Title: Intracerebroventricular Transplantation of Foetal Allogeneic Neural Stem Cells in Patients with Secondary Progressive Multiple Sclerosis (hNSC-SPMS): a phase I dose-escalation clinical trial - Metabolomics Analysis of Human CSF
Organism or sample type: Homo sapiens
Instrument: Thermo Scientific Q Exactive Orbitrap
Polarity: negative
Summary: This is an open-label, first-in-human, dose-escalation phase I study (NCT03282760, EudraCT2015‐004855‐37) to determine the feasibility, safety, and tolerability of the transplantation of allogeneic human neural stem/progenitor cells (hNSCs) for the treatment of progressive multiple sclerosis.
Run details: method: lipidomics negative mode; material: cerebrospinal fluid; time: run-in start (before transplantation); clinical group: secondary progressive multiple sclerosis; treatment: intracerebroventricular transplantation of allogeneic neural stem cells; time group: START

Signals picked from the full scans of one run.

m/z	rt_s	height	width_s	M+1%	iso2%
301.006	154	3.5e5	14	27	-
524.112	154	3.0e5	5	45	-
343.053	154	2.5e5	6	-	-
223.119	154	2.0e5	5	-	-
613.131	154	1.8e5	4	-	-
228.966	154	1.3e5	14	-	-
431.033	155	3.8e5	27	-	-
358.014	155	1.5e5	22	-	-
283.264	156	5.1e6	6	20	1
672.149	156	2.2e5	5	50	-
745.387	156	2.0e5	5	66	-
645.130	156	6.0e5	4	57	55
656.160	156	3.5e5	5	-	-
657.157	156	2.6e5	5	35	-
135.047	156	2.0e5	6	-	-
387.097	157	8.8e5	7	29	-
241.217	157	2.4e5	39	-	-
447.064	158	1.6e6	19	38	-
507.086	158	5.8e5	6	45	24
222.937	160	1.5e5	16	-	-
894.156	160	1.6e5	7	-	-
893.155	160	1.5e5	4	-	-
895.155	160	1.5e5	5	-	-
453.037	160	1.5e5	5	-	-
531.047	160	1.4e5	9	-	-
232.924	160	1.3e5	13	-	-
449.044	161	7.3e6	7	33	23
575.070	161	8.9e5	5	51	56
602.089	161	5.6e5	5	-	-
623.126	161	2.2e5	4	61	-
333.138	161	1.8e5	7	-	-
437.025	161	1.5e5	9	-	-
1002.218	161	1.3e5	5	94	-
357.014	162	5.1e5	21	-	-
509.064	162	4.8e5	7	45	29
524.062	162	1.9e5	24	-	-
525.059	162	1.4e5	11	-	-
695.312	162	1.0e6	6	40	-
597.080	162	2.9e5	18	42	-
997.258	162	1.3e5	11	97	99
304.964	163	5.0e5	7	-	-
378.003	163	3.3e5	8	-	-
604.086	163	2.3e5	8	48	-
379.001	163	2.1e5	10	-	-
298.046	164	4.4e6	17	-	-
223.376	164	1.6e6	4	13	11
222.678	164	8.9e5	5	-	-
571.112	164	8.5e5	8	41	70
581.140	164	5.5e5	8	46	33
222.684	164	4.9e5	4	-	-
239.446	164	4.7e5	4	-	-
158.974	164	3.9e5	54	-	-
312.099	164	3.7e5	7	-	-
243.053	164	3.3e5	5	-	-
301.023	164	3.1e5	16	-	-
227.028	164	2.9e5	5	-	-
238.671	164	2.9e5	5	-	-
695.165	164	2.7e5	5	-	-
1224.275	164	2.3e5	5	-	-
449.061	164	2.2e5	4	-	-
223.119	164	1.7e5	6	-	-
313.657	164	1.4e5	9	-	-
305.964	164	1.4e5	8	-	-
223.676	164	1.3e5	5	-	-
313.079	165	3.3e7	22	-	-
297.047	165	2.4e7	17	-	-
255.233	165	1.2e7	6	16	1
314.078	165	6.5e6	17	-	-
299.044	165	3.1e6	17	-	-
311.099	165	2.1e6	7	-	-
150.008	165	8.7e5	5	-	-
316.075	165	6.0e5	16	-	-
535.134	165	5.6e5	11	-	-
395.068	165	5.2e5	6	42	19
300.043	165	4.5e5	6	-	-
135.047	165	4.2e5	10	-	-
717.356	165	3.6e5	6	47	31
729.179	165	2.4e5	4	54	-
337.236	165	2.3e5	7	-	-
663.055	165	2.0e5	5	-	-
159.945	165	1.8e5	17	-	-
206.996	165	1.8e5	5	-	-
301.041	165	1.7e5	7	-	-
317.072	165	1.7e5	26	-	-
371.121	165	1.5e5	11	-	-
449.080	165	1.4e5	7	-	-
433.011	165	1.3e5	16	-	-
720.150	165	1.3e5	7	-	-
599.060	166	1.9e6	6	48	32
635.037	166	1.1e6	4	52	63
463.060	166	8.6e5	8	37	22
509.010	166	4.6e5	8	40	26
662.055	166	2.7e5	6	-	-
490.998	166	2.1e5	14	-	-
759.043	166	1.7e5	4	-	-
537.133	166	1.7e5	19	-	-
683.092	166	1.5e5	5	-	-
664.055	166	1.4e5	8	-	-
418.960	166	1.3e5	7	-	-
389.291	167	2.1e6	6	23	-
300.025	168	3.9e5	39	-	-
281.249	168	3.4e5	6	-	-
1133.223	168	3.0e5	13	-	-
460.076	169	5.2e5	11	-	-
523.062	169	3.5e5	5	-	-
299.026	169	2.2e6	38	-	-
225.007	169	1.7e5	16	-	-
748.144	169	1.7e5	4	-	-
269.249	170	2.1e5	9	-	-
983.208	170	1.4e5	9	-	-
596.100	171	4.5e5	4	-	-
985.206	171	1.4e5	9	-	-
179.056	171	1.4e5	4	-	-
543.121	172	1.5e6	11	37	23
509.118	172	1.2e6	26	37	-
150.008	172	8.1e5	5	-	-
497.093	173	2.7e6	13	35	53
460.090	173	8.7e5	6	-	-
317.037	173	6.9e5	10	18	20
905.229	173	2.5e5	6	-	-
906.230	173	2.3e5	4	84	34
461.388	173	2.3e5	9	-	-
359.084	173	2.1e5	7	-	-
551.147	173	1.9e5	5	-	-
529.103	173	1.8e5	14	-	-
579.180	173	1.6e5	16	-	-
461.116	173	4.1e8	10	44	28
923.240	173	3.9e7	6	87	75
521.137	173	2.6e7	10	42	25
389.077	173	1.6e7	10	28	17
465.109	173	8.3e6	10	21	6
507.121	173	4.3e6	26	-	-
371.066	173	4.3e6	16	33	19
593.122	173	3.6e6	8	58	36
815.179	173	1.5e6	6	75	58
683.173	173	7.5e5	6	51	43
525.131	173	5.6e5	10	30	-
833.190	173	5.0e5	8	69	62
431.123	173	4.8e5	7	36	-
734.096	173	4.7e5	7	-	-
1134.223	173	3.3e5	11	108	59
504.122	173	2.8e5	5	39	-
339.002	173	2.8e5	7	-	-
460.838	173	2.4e5	6	46	-
653.089	173	2.3e5	7	52	-
736.094	173	2.1e5	12	-	-
393.070	173	1.8e5	10	-	-
375.024	173	1.5e5	14	-	-
281.016	173	1.4e5	14	-	-
755.132	173	1.4e5	12	-	-
338.991	173	1.3e5	5	-	-
315.075	174	4.5e6	5	-	-
224.031	174	1.1e6	3	-	-
151.005	174	7.6e5	14	-	-
501.087	174	3.1e5	11	-	-
747.138	174	2.8e5	6	47	-
431.086	174	2.8e5	7	35	-
469.088	174	1.4e5	5	-	-
655.159	175	5.2e5	6	-	-
657.158	175	2.2e5	9	-	-
673.150	175	1.7e5	3	-	-
1074.257	176	9.2e5	6	95	63
1073.256	176	7.7e5	6	-	-
998.259	176	1.8e5	6	68	-
645.130	177	5.1e5	6	-	-
475.131	177	3.7e5	5	44	29
745.388	178	2.6e5	8	58	-
997.258	178	1.5e5	5	-	-
283.264	178	9.5e6	5	19	2
685.116	179	2.1e5	14	-	-
365.267	179	1.9e5	5	34	-
417.323	179	1.7e5	6	30	-
655.123	180	3.5e5	7	61	34
253.075	180	3.1e5	4	-	-
581.139	180	1.6e5	6	50	30
445.085	181	8.0e6	24	38	22
449.043	181	4.6e6	8	33	22
611.133	181	4.2e6	5	55	40
647.109	181	2.5e6	10	59	70
525.077	181	2.2e6	8	25	6
377.004	181	1.4e6	9	25	19
674.129	181	1.3e6	10	63	40
1223.273	181	1.2e6	4	117	-
419.051	181	8.9e5	4	26	19
509.064	181	6.2e5	4	38	23
695.166	181	4.5e5	8	51	36
595.155	181	3.2e5	6	42	31
589.070	181	1.6e5	9	46	-
521.083	182	6.3e7	8	48	32
581.104	182	2.9e6	8	48	34
491.090	182	2.1e6	5	41	25
729.178	182	7.9e5	5	-	-
603.086	182	6.1e5	8	44	28
730.178	182	6.1e5	5	-	-
209.067	182	5.9e5	23	-	-
347.011	182	3.5e5	4	19	-
746.169	182	3.1e5	6	-	-
743.190	182	2.9e5	6	61	41
437.025	182	2.1e5	4	24	13
657.141	182	1.6e5	5	-	-
